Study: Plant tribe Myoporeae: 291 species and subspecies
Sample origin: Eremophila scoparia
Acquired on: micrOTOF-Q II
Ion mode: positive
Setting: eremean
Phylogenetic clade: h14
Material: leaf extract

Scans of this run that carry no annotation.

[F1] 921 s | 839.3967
strong (>30%): 450.2202 449.2172 431.2073 389.1947 315.1161 311.1600
medium (5-30%): 432.2109 391.2079 373.1947 357.1320

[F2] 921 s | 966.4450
strong (>30%): 492.2574
medium (5-30%): 494.2566 493.2642 475.2357 416.2238 415.2175 355.1883
weak (<5%): 475.3044 433.2322 356.1946

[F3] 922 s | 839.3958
strong (>30%): 449.2184 431.2063
medium (5-30%): 450.2208 432.2084 391.2075 389.1974 373.1984 357.1343 315.1214 311.1619

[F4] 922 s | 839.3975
strong (>30%): 449.2172 431.2048
medium (5-30%): 450.2133 432.2100 391.2103 389.1943 373.1998 371.1833 357.1318 311.1647

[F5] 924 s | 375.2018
strong (>30%): 297.1846 269.1909 241.1219 227.1430 205.0849
medium (5-30%): 243.1400 229.1201 215.1074 213.1271 185.0980

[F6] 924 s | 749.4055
strong (>30%): 375.2170 357.2068
medium (5-30%): 377.2178 376.2212 358.2093 316.1989 315.1929 298.1868 297.1836 205.0870

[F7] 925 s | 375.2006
strong (>30%): 315.2009 297.1854 269.1894 243.1423 241.1257 227.1420 213.1265 205.0870 199.1095 185.0939

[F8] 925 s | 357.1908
strong (>30%): 297.1856 243.1391 241.1229 229.1218 227.1426 213.1261 199.1143 185.0954 171.0811 83.0482

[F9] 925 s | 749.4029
strong (>30%): 375.2169 357.2056
medium (5-30%): 376.2196 358.2073 316.2013 315.1949 298.1911 297.1855 205.0872
weak (<5%): 191.0720

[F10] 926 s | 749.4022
strong (>30%): 375.2161 357.2052
medium (5-30%): 376.2177 358.2086 315.1949 298.1904 297.1846 205.0865
weak (<5%): 316.1980 191.0721

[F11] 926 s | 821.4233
strong (>30%): 447.2375 430.2334 429.2296 375.2170 357.2074 355.1885
medium (5-30%): 448.2445 315.1898 313.1754 295.1701

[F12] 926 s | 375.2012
strong (>30%): 297.1858 269.1889 243.1356 241.1237 229.1179 227.1427 213.1284 205.0877 199.1110 161.0974

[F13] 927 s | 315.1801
strong (>30%): 205.0877 191.0748 187.0730 161.0956
medium (5-30%): 206.0892 203.0718 173.0613 147.0802 109.1016 69.0694

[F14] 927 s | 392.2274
strong (>30%): 298.1884 297.1843 241.1211 227.1427 205.0855
medium (5-30%): 357.2069 315.1939 299.1960 243.1376 229.1213

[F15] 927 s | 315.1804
strong (>30%): 205.0857 187.0766 161.0962
medium (5-30%): 231.0997 206.0854 191.0727 159.0824 147.0833 109.1024 69.0699

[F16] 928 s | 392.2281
strong (>30%): 297.1865 241.1217 227.1426 205.0849
medium (5-30%): 357.2027 315.1963 299.1989 298.1873 243.1362 215.1075

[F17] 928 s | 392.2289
strong (>30%): 297.1833 243.1376 241.1223 227.1427 205.0857
medium (5-30%): 299.2015 298.1884 255.1380 229.1223 215.1072

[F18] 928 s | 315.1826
strong (>30%): 205.0847 187.0757 161.0949
medium (5-30%): 231.1029 206.0891 191.0728 187.1099 147.0779 109.1051 69.0715

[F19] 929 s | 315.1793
strong (>30%): 205.0864 187.0739 161.0985
medium (5-30%): 299.1930 231.0987 191.0684 189.0546 147.0800 109.1005 69.0699

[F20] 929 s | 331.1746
strong (>30%): 109.1016
medium (5-30%): 313.1742 247.0964 243.0979 229.0838 228.0779 205.0836 187.0749 110.1050 67.0549

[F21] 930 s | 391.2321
strong (>30%): 299.1994 297.1858 243.1351 227.1443
medium (5-30%): 315.1950 241.1232 229.1229 215.1067 205.0876 189.0911

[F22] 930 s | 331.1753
strong (>30%): 109.1013
medium (5-30%): 313.1712 247.0946 231.0990 229.0833 215.0657 205.0850 159.0797 110.1036 67.0544

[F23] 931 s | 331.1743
strong (>30%): 109.1012
medium (5-30%): 313.1820 261.1116 247.1001 243.0979 229.0827 205.0855 187.0768 110.1074 67.0545

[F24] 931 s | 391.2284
strong (>30%): 299.1995 297.1859 241.1186 229.1235 227.1438 215.1057 205.0864
medium (5-30%): 357.2043 243.1418 189.0910

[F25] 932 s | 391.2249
strong (>30%): 299.1998 297.1848 227.1414
medium (5-30%): 376.2593 317.2164 269.1898 243.1395 229.1264 205.0874 171.0792

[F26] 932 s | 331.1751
strong (>30%): 109.1014
medium (5-30%): 315.1942 313.1765 247.1005 231.1013 229.0826 205.0870 193.0852 187.0765 67.0550

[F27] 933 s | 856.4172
strong (>30%): 449.2134 431.2011 389.1906
medium (5-30%): 450.2178 432.2125 391.2145 373.2003 371.1877 329.1773 243.1021

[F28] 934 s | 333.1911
strong (>30%): 315.1946 231.1008 207.1017 109.1017
medium (5-30%): 285.1846 247.0965 245.1202 205.0858 193.0861 110.1059

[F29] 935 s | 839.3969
strong (>30%): 449.2161 431.2083 373.2024 311.1623
medium (5-30%): 450.2282 432.2149 391.2118 389.1964 371.1845 357.1361

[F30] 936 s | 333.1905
strong (>30%): 315.1940 285.1857 247.0961 245.1178 231.1022 205.0859 109.1010
medium (5-30%): 207.1018 193.0868 189.0907

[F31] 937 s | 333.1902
strong (>30%): 315.1940 247.0966 245.1169 231.1016 205.0858 109.1009
medium (5-30%): 285.1828 261.1123 207.1018 193.0865

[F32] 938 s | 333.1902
strong (>30%): 315.1954 285.1844 247.0965 231.1020 205.0866 109.1015
medium (5-30%): 245.1181 207.1024 193.0863 189.0923

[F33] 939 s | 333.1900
strong (>30%): 315.1945 285.1846 247.0965 245.1181 231.1019 207.1010 205.0855 109.1011
medium (5-30%): 193.0863 189.0904

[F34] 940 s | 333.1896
strong (>30%): 315.1961 247.0970 245.1148 231.1014 207.1026 193.0852 109.1014
medium (5-30%): 285.1861 205.0858 153.0568

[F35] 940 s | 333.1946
strong (>30%): 315.1935 247.0963 245.1174 231.1013 205.0873 193.0870 109.1012
medium (5-30%): 285.1844 207.1026 67.0540

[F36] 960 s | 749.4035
strong (>30%): 315.1963 191.0707
medium (5-30%): 357.2045 316.1955 297.1842 259.1322 205.0844 203.0696 189.0572 177.0548

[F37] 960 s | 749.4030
strong (>30%): 315.1941 191.0707
medium (5-30%): 357.2054 316.1973 297.1823 259.1320 205.0865 203.0690 189.0546 177.0536

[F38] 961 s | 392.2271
strong (>30%): 191.0703
medium (5-30%): 245.1176 231.0981 217.0862 205.0853 203.0690 192.0757 189.0524 177.0525 69.0697

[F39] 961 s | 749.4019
strong (>30%): 315.1945 191.0702
medium (5-30%): 357.2043 316.1976 297.1838 259.1321 205.0855 203.0698 189.0540
weak (<5%): 177.0539

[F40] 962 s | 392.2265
strong (>30%): 191.0706
medium (5-30%): 245.1186 231.1019 205.0860 203.0706 192.0724 189.0531 177.0544 147.0801 69.0701

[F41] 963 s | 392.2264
strong (>30%): 191.0704
medium (5-30%): 315.1863 245.1157 231.1000 205.0866 203.0703 192.0734 177.0567 147.0800 69.0689

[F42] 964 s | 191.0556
strong (>30%): 173.0589 147.0799 145.0631 132.0586 119.0848 117.0706 115.0538 107.0490 91.0536
medium (5-30%): 128.0621

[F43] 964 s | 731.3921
strong (>30%): 357.2048 297.1831
medium (5-30%): 358.2136 298.1927 229.1251 215.1036
weak (<5%): 713.3782 311.1985 255.1676 241.1262

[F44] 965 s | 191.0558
strong (>30%): 173.0580 147.0790 145.0625 119.0875 117.0688 115.0537 107.0491 91.0543
medium (5-30%): 132.0569 131.0493

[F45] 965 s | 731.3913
strong (>30%): 357.2050 297.1845
medium (5-30%): 358.2156 357.3264 298.1883 269.1818 255.1769 229.1193 227.1395 215.1019

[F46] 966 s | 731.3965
strong (>30%): 357.2041 297.1840
medium (5-30%): 594.3660 593.3671 358.2060 298.1873 255.1785 229.1198 227.1393 215.1091

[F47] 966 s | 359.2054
strong (>30%): 229.1206 177.0904
medium (5-30%): 243.1377 215.1050 201.0916 191.1067 189.0921 159.0811 137.0607 69.0695

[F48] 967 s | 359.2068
strong (>30%): 177.0916
medium (5-30%): 243.1370 229.1237 215.1020 191.1061 189.0928 171.0802 159.0818 109.1016 69.0689

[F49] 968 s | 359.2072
strong (>30%): 229.1247 191.1084 189.0941 177.0926
medium (5-30%): 299.2019 243.1360 215.1076 171.0824 159.0835 69.0702

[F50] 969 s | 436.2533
strong (>30%): 299.2021 177.0919
medium (5-30%): 300.2042 243.1382 229.1240 203.1075 191.1071 189.0908 175.0737 123.1167

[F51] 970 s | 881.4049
strong (>30%): 864.4235 863.4212 449.2169 431.2065
medium (5-30%): 803.4048 432.2164 371.1797 357.1845 357.1280 311.1687

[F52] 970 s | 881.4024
strong (>30%): 864.4204 863.4110 449.2186 431.2065
medium (5-30%): 450.2270 433.2166 432.2094 371.1788 357.1281 311.1615

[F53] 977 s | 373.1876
strong (>30%): 313.1767 109.1013
medium (5-30%): 314.1880 243.1045 229.0895 217.0843 206.0914 205.0863 110.1058 67.0536

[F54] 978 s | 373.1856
strong (>30%): 109.1011
medium (5-30%): 313.1797 243.1029 217.0889 205.0874 159.0780 110.1067 67.0540
weak (<5%): 314.1931 206.0880

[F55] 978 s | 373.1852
strong (>30%): 205.0864 109.1011
medium (5-30%): 314.1862 313.1772 229.0849 206.0895 110.1043 67.0552
weak (<5%): 243.0975 217.0863

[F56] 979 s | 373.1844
strong (>30%): 109.1015
medium (5-30%): 314.1790 313.1789 229.0874 205.0880 110.1052 81.0701 67.0541
weak (<5%): 243.1051 206.0846

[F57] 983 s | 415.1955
strong (>30%): 257.1172
medium (5-30%): 317.1362 313.2063 299.1321 258.1199 239.1077 213.1255 203.0748 109.1063 95.0898

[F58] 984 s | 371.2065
strong (>30%): 313.1827 205.0822 109.1008
medium (5-30%): 297.1802 243.1076 242.1212 241.1205 227.1472 187.0734 67.0529

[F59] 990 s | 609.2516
strong (>30%): 589.2022 580.3203 573.3949 563.2505 341.1954 277.1798 193.1209

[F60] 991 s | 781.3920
strong (>30%): 391.2106 373.1987 313.1797
medium (5-30%): 392.2126 374.2075 317.1867 317.1342 314.1819 295.1673
weak (<5%): 257.1125

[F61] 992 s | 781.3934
strong (>30%): 391.2108 373.2005 313.1807
medium (5-30%): 392.2147 374.2067 331.1904 317.1393 314.1805
weak (<5%): 355.1881 191.0699

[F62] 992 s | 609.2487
strong (>30%): 433.2017 412.2499 272.1307

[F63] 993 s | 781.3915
strong (>30%): 391.2091 373.2006 313.1791
medium (5-30%): 392.2217 374.2025 331.1983 317.1317 314.1806 295.1704 257.1253

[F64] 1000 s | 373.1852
strong (>30%): 313.1773 205.0853 109.1015
medium (5-30%): 314.1912 270.1767 257.1144 217.0900 171.0774 110.1071 81.0712

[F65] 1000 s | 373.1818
strong (>30%): 313.1776 205.0861 109.1009
medium (5-30%): 315.1759 314.1819 285.1837 267.1890 229.0788 81.0718 67.0610

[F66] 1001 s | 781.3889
strong (>30%): 391.2126 374.1997 373.1999 313.1815
medium (5-30%): 392.2132 375.1994 317.1335 314.1848 311.1584 173.1411

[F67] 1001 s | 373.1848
strong (>30%): 313.1743 109.1012
medium (5-30%): 315.1954 314.1843 295.1828 206.0877 205.0839 203.0690 110.1019 67.0520

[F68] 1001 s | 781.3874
strong (>30%): 391.2109 373.2001 313.1793
medium (5-30%): 392.2104 375.2249 374.2040 331.1911 317.1346 314.1793 257.1208

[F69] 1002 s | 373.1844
strong (>30%): 109.1010
medium (5-30%): 315.1948 314.1815 313.1806 229.0853 205.0847 110.1034 67.0533
weak (<5%): 243.0997 83.0860

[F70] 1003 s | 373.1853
strong (>30%): 109.1017
medium (5-30%): 315.1917 314.1849 313.1792 243.1037 229.0831 205.0863 203.0666 110.1039 67.0549

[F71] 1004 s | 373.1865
strong (>30%): 313.1779 109.1016
medium (5-30%): 315.1939 314.1840 243.0971 229.0878 217.0860 205.0856 110.1077 67.0539

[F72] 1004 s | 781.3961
strong (>30%): 391.2131 373.1958 313.1791
medium (5-30%): 449.2193 431.2062 392.2164 374.2055 317.1357 314.1809 311.1722

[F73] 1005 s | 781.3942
strong (>30%): 391.2115 373.2000 313.1777
medium (5-30%): 449.2192 432.2173 431.2082 392.2121 374.1980 311.1622 243.1000

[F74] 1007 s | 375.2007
strong (>30%): 315.1950 109.1012
medium (5-30%): 316.1975 314.1835 313.1816 231.0986 229.0873 205.0876 110.1026 67.0529

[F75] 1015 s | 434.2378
strong (>30%): 297.1843 233.0819 203.0710 191.0718 189.0538
medium (5-30%): 315.1942 298.1841 259.1343 245.1124 229.1219

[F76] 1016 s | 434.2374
strong (>30%): 297.1843 191.0695
medium (5-30%): 315.1941 298.1872 259.1314 245.0829 227.1453 205.0864 203.0728 189.0539

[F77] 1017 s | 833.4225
strong (>30%): 357.2058
medium (5-30%): 417.2299 358.2105 301.1418 297.1837 245.0809 233.0810
weak (<5%): 399.2134 315.1968 247.0942

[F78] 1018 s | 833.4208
strong (>30%): 357.2046
medium (5-30%): 358.2092 301.1440 297.1855 245.0794 233.0811
weak (<5%): 417.2290 399.2179 315.1945 302.1448

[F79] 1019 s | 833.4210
strong (>30%): 357.2050
medium (5-30%): 417.2271 358.2080 301.1430 297.1846 245.0805 233.0807
weak (<5%): 399.2172 315.1948 247.0946

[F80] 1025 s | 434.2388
strong (>30%): 297.1847 191.0692
medium (5-30%): 315.1942 298.1873 233.0823 229.1218 227.1415 205.0865 203.0696 189.0559

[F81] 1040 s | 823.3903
strong (>30%): 434.2169 433.2195 415.2087 391.2094 373.1988 313.1780
medium (5-30%): 416.2128 392.2248 355.1909 299.1931

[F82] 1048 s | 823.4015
strong (>30%): 433.2238 415.2105 391.2115 373.1995 313.1822
medium (5-30%): 434.2251 416.2186 392.2338 374.1996 355.1854

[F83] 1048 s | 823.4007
strong (>30%): 434.2305 433.2250 415.2077 391.2052 373.2020 313.1793
medium (5-30%): 416.2181 374.1975 355.1983 314.1826

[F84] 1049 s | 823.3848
strong (>30%): 433.2238 415.2119 391.2156 373.2012
medium (5-30%): 434.2315 416.2195 392.2158 374.2147 359.1454 313.1800

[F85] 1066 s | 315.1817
strong (>30%): 109.1021
medium (5-30%): 208.1209 207.1015 189.0934 159.0797 110.1028 95.0790 81.0686 69.0677 67.0550

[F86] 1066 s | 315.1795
strong (>30%): 109.1014
medium (5-30%): 207.1036 162.1162 110.1069 81.0678 67.0546
weak (<5%): 231.1002 173.0904

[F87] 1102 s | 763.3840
strong (>30%): 373.2016 355.1948 318.1427 317.1374
medium (5-30%): 392.2171 391.2118 374.2058 356.1908 313.1854 295.1637

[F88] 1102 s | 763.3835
strong (>30%): 373.2016 355.1854 317.1406
medium (5-30%): 392.1858 391.2062 374.2074 356.1881 318.1390 313.1817 257.1176

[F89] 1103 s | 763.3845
strong (>30%): 373.1982 355.1897 317.1367
medium (5-30%): 391.2105 374.1909 356.1946 318.1425 313.1820 295.1665 257.1105

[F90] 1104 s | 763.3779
strong (>30%): 373.2038 355.1871 317.1343
medium (5-30%): 391.2147 355.2474 318.1424 313.1829 295.1751 257.1173 205.0811

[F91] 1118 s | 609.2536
strong (>30%): 298.1842

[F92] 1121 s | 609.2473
strong (>30%): 591.4235 591.2784 534.2438

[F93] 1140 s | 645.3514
strong (>30%): 332.2002 331.1891
medium (5-30%): 627.3561 357.1939 333.2039 313.1833 255.8262 223.0996 219.1719 109.1015

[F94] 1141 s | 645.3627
strong (>30%): 332.1960 331.1885
medium (5-30%): 628.3432 627.3419 609.4199 333.2057 315.1928 313.1721 223.0970 109.1029

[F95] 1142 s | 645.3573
strong (>30%): 332.1982 331.1919
medium (5-30%): 627.3679 333.2040 313.1814 223.0954 109.1004
weak (<5%): 609.3439 357.2104 334.2115

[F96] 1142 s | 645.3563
strong (>30%): 332.1960 331.1890 223.0946
medium (5-30%): 627.4080 333.2026 316.1990 315.1992 313.1879 224.1010 109.1018

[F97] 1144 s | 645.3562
strong (>30%): 332.1957 331.1905 109.1014
medium (5-30%): 333.2025 331.2940 315.1927 313.1817 224.1006 223.1485 223.0968

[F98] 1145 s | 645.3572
strong (>30%): 332.1969 331.1899
medium (5-30%): 627.3749 333.2021 313.1768 223.0992 109.1018
weak (<5%): 331.3713 315.1978 205.0898

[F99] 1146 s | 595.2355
strong (>30%): 535.2280 421.7597

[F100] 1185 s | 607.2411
strong (>30%): 547.2383
medium (5-30%): 588.4948 548.3676 548.2202 325.1932 95.0854
